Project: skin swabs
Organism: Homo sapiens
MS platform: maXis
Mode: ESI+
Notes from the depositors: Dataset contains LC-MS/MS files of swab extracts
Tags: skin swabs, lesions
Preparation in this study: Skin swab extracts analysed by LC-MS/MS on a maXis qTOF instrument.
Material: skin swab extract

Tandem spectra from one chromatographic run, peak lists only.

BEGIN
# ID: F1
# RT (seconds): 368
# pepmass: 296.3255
       idx        M/Z  abundance
--------------------------------
         1    151.108         47
         2    171.101         32
         3    175.150         40
         4    179.139         55
         5    212.999         41
         6    221.183         41
         7    248.991         36
         8    277.212        100
         9    278.239         40
        10    279.226         69
END

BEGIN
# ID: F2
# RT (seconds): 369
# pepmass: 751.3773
       idx        M/Z  abundance
--------------------------------
         1    233.187          6
         2    545.273         15
         3    546.278          9
         4    631.440         14
         5    632.445          6
         6    649.453          5
         7    650.459         11
         8    651.459          7
         9    671.494          5
        10    751.385        100
END

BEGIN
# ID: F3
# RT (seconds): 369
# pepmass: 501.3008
       idx        M/Z  abundance
--------------------------------
         1     89.061          2
         2    133.086         14
         3    151.095          2
         4    177.111          8
         5    221.134          2
         6    239.149         18
         7    240.148          2
         8    421.351        100
         9    422.358         27
        10    424.354          2
END

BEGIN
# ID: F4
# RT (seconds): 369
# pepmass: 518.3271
       idx        M/Z  abundance
--------------------------------
         1    133.088          8
         2    239.150         41
         3    421.350        100
         4    421.404          8
         5    422.351         18
         6    438.382         98
         7    439.380         13
         8    440.382         14
         9    468.299          7
        10    515.353         10
END

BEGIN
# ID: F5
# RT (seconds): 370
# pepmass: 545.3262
       idx        M/Z  abundance
--------------------------------
         1    133.088         16
         2    239.147          6
         3    283.177         19
         4    284.176          9
         5    422.392          7
         6    425.319          5
         7    465.375        100
         8    466.384         41
         9    467.380          5
        10    467.400          5
END

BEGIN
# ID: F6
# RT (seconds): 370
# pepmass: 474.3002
       idx        M/Z  abundance
--------------------------------
         1    133.080         12
         2    195.123         32
         3    206.018          7
         4    377.325        100
         5    378.329         28
         6    394.356         37
         7    395.349         12
         8    408.742          6
         9    424.269         16
        10    471.773          8
END

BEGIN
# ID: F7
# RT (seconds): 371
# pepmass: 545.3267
       idx        M/Z  abundance
--------------------------------
         1    133.086         17
         2    177.111          3
         3    271.263          2
         4    272.269          2
         5    283.175         17
         6    284.180          2
         7    422.381          3
         8    465.377        100
         9    466.382         29
        10    467.414          3
END

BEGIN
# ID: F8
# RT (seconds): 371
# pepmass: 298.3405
       idx        M/Z  abundance
--------------------------------
         1     93.069         14
         2    187.227         11
         3    233.067         10
         4    239.172         11
         5    239.250         11
         6    252.179          7
         7    255.189         13
         8    279.238          8
         9    296.291          8
        10    296.332        100
END

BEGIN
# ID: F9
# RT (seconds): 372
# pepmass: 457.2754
       idx        M/Z  abundance
--------------------------------
         1     89.060          4
         2    133.086          5
         3    177.110          4
         4    195.122         35
         5    196.126          2
         6    287.174          1
         7    363.320          2
         8    377.324        100
         9    378.328         31
        10    379.332          3
END

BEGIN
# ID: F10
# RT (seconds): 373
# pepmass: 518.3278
       idx        M/Z  abundance
--------------------------------
         1    239.146         21
         2    277.096          8
         3    309.183          8
         4    421.352        100
         5    422.349         19
         6    438.380         81
         7    439.377         31
         8    468.799          9
         9    515.351         19
        10    516.364         10
END

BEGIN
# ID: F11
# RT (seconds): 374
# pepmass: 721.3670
       idx        M/Z  abundance
--------------------------------
         1    133.083          2
         2    177.115          2
         3    601.428          9
         4    602.429          4
         5    619.430          2
         6    620.446          4
         7    621.443          5
         8    622.455          2
         9    641.481          4
        10    721.377        100
END

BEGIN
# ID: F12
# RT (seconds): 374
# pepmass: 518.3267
       idx        M/Z  abundance
--------------------------------
         1    129.088          8
         2    133.085         21
         3    177.110         16
         4    239.150         27
         5    421.354        100
         6    422.353         30
         7    423.356         11
         8    438.378         77
         9    439.383         34
        10    468.805          9
END

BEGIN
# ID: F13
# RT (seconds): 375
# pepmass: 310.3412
       idx        M/Z  abundance
--------------------------------
         1     97.101          3
         2    111.119          1
         3    151.146          1
         4    153.168          1
         5    169.193          1
         6    182.194          1
         7    292.276          1
         8    308.331         27
         9    310.346        100
END

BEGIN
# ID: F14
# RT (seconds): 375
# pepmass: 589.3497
       idx        M/Z  abundance
--------------------------------
         1    133.086         14
         2    177.113         17
         3    327.201         17
         4    328.199          6
         5    469.349         12
         6    509.337          8
         7    509.404        100
         8    509.469          7
         9    510.406         40
        10    511.410          7
END

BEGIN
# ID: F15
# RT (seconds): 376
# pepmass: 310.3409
       idx        M/Z  abundance
--------------------------------
         1     97.096          1
         2     98.989          1
         3     99.044          1
         4    112.122          1
         5    139.151          1
         6    265.257          1
         7    308.332         17
         8    308.385          1
         9    308.770          1
        10    310.346        100
END

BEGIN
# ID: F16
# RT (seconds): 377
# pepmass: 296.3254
       idx        M/Z  abundance
--------------------------------
         1     81.068         13
         2    108.079          5
         3    111.121          8
         4    153.096          4
         5    207.985          7
         6    257.247         12
         7    260.055          4
         8    277.173          4
         9    279.228          4
        10    296.330        100
END

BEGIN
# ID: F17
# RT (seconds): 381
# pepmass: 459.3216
       idx        M/Z  abundance
--------------------------------
         1     85.106          3
         2    127.150          3
         3    133.084          3
         4    195.118          3
         5    247.202          2
         6    377.322         14
         7    378.328          3
         8    409.274          4
         9    457.271         14
        10    459.325        100
END

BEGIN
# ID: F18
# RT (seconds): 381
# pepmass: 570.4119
       idx        M/Z  abundance
--------------------------------
         1    133.085          7
         2    177.116          7
         3    227.199        100
         4    228.202          9
         5    407.202          5
         6    487.357         61
         7    488.362         40
         8    489.364          8
         9    553.392         20
        10    570.418         57
END

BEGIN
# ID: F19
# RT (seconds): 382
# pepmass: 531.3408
       idx        M/Z  abundance
--------------------------------
         1    165.090          2
         2    227.192          2
         3    247.201          3
         4    265.167          2
         5    291.225          3
         6    403.227          3
         7    404.232          2
         8    529.312         18
         9    529.814         17
        10    531.346        100
END

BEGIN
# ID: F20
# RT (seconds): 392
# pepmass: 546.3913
       idx        M/Z  abundance
--------------------------------
         1     89.059          9
         2    133.084         11
         3    149.099          8
         4    165.089         13
         5    228.124         10
         6    247.207         11
         7    291.234         11
         8    529.372         49
         9    530.374         17
        10    546.397        100
END

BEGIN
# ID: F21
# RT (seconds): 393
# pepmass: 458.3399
       idx        M/Z  abundance
--------------------------------
         1     89.059         12
         2    121.064         18
         3    133.085         21
         4    165.090         14
         5    177.113         10
         6    247.205         12
         7    315.179         36
         8    316.182          9
         9    441.319        100
        10    442.326         19
END

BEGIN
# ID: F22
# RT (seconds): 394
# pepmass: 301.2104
       idx        M/Z  abundance
--------------------------------
         1    131.085         16
         2    159.117         30
         3    160.122         20
         4    163.143         15
         5    173.134        100
         6    179.109         16
         7    255.212         16
         8    282.064         15
         9    285.243         19
        10    299.348         97
END

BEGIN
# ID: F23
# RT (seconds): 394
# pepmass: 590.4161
       idx        M/Z  abundance
--------------------------------
         1    121.066          4
         2    133.088         14
         3    177.114          7
         4    247.205          8
         5    248.207          3
         6    291.229         12
         7    447.255          7
         8    573.396         26
         9    574.401          7
        10    590.425        100
END

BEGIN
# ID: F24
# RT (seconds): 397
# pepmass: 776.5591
       idx        M/Z  abundance
--------------------------------
         1    133.088         32
         2    177.110         28
         3    213.222         30
         4    221.139         39
         5    649.449         39
         6    677.479        100
         7    678.488         33
         8    693.469         29
         9    715.535         28
        10    774.592         39
END

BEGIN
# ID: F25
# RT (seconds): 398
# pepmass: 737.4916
       idx        M/Z  abundance
--------------------------------
         1    133.092         33
         2    605.425         20
         3    608.440         15
         4    615.438         21
         5    649.455         13
         6    655.500         20
         7    719.496         15
         8    735.393        100
         9    735.487         53
        10    735.557         14
END

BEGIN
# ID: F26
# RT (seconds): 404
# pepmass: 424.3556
       idx        M/Z  abundance
--------------------------------
         1     89.060          5
         2    133.086         10
         3    169.195          3
         4    177.109          3
         5    239.150          8
         6    257.243          5
         7    363.312          6
         8    407.334        100
         9    408.337         24
        10    424.360         17
END

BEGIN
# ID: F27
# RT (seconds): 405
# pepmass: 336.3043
       idx        M/Z  abundance
--------------------------------
         1     89.057          7
         2    133.088          8
         3    136.105          6
         4    151.094         26
         5    189.130          7
         6    201.099          6
         7    209.149          7
         8    297.193          6
         9    319.283        100
        10    320.283         10
END

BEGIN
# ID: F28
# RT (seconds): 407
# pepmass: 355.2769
       idx        M/Z  abundance
--------------------------------
         1     80.948          2
         2    117.074          3
         3    149.132          2
         4    214.207          3
         5    228.119          4
         6    314.178          2
         7    314.292          2
         8    332.313          3
         9    353.288          2
        10    355.282        100
END

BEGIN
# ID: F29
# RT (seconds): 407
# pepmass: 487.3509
       idx        M/Z  abundance
--------------------------------
         1     89.058         82
         2    103.078         74
         3    261.144         68
         4    395.729         72
         5    403.140         61
         6    425.314         58
         7    453.344         65
         8    471.339         60
         9    481.264        100
        10    485.345         85
END

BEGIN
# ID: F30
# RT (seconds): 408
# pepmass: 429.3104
       idx        M/Z  abundance
--------------------------------
         1     89.063        100
         2    125.141         53
         3    133.085         44
         4    177.114         85
         5    206.133         42
         6    210.114         49
         7    271.197         64
         8    329.185         82
         9    329.689         62
        10    337.675         56
END
